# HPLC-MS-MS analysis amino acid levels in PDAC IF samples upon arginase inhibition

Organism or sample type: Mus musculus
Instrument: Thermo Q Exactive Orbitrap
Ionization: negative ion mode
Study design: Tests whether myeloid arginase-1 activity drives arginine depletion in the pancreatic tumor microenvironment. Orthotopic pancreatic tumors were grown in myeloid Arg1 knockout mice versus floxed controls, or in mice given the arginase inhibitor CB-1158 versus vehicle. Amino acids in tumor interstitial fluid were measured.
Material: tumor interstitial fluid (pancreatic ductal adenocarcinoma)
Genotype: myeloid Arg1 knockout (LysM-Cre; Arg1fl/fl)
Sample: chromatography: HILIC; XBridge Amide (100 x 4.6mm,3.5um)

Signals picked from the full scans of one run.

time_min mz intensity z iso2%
13.39 200.986 1.9e4 - -
13.39 311.975 1.3e4 - -
13.42 130.051 1.4e5 - -
13.42 89.113 7.0e4 - -
13.42 122.025 6.3e4 - -
13.42 89.034 5.5e4 - -
13.42 141.012 4.6e4 - -
13.42 61.020 4.3e4 - -
13.42 119.031 2.9e4 - -
13.42 156.984 2.8e4 - -
13.42 173.118 1.6e4 - -
13.45 125.900 3.6e4 - -
13.45 140.973 1.8e4 - -
13.45 130.092 1.6e4 - -
13.45 360.715 1.4e4 - -
13.47 98.972 3.2e5 - -
13.47 60.020 2.5e4 - -
13.47 332.952 1.3e4 - -
13.50 101.024 5.4e5 - -
13.50 76.970 2.1e4 - -
13.50 121.013 2.0e4 - -
13.52 61.987 2.8e4 - -
13.52 398.032 1.7e4 - -
13.52 312.898 1.5e4 - -
13.55 89.030 4.2e4 - -
13.55 61.975 1.5e4 - -
13.57 74.025 4.1e5 - -
13.57 119.031 2.8e4 - -
13.57 140.986 2.7e4 - -
13.57 285.271 1.7e4 - -
13.57 131.054 1.3e4 - -
13.57 316.045 1.3e4 - -
13.60 89.053 3.5e4 - -
13.63 89.034 6.3e4 - -
13.65 88.635 3.0e4 - -
13.65 89.417 3.0e4 - -
13.65 130.061 2.4e4 - -
13.68 130.051 1.4e5 - -
13.68 89.113 6.2e4 - -
13.68 88.936 5.9e4 - -
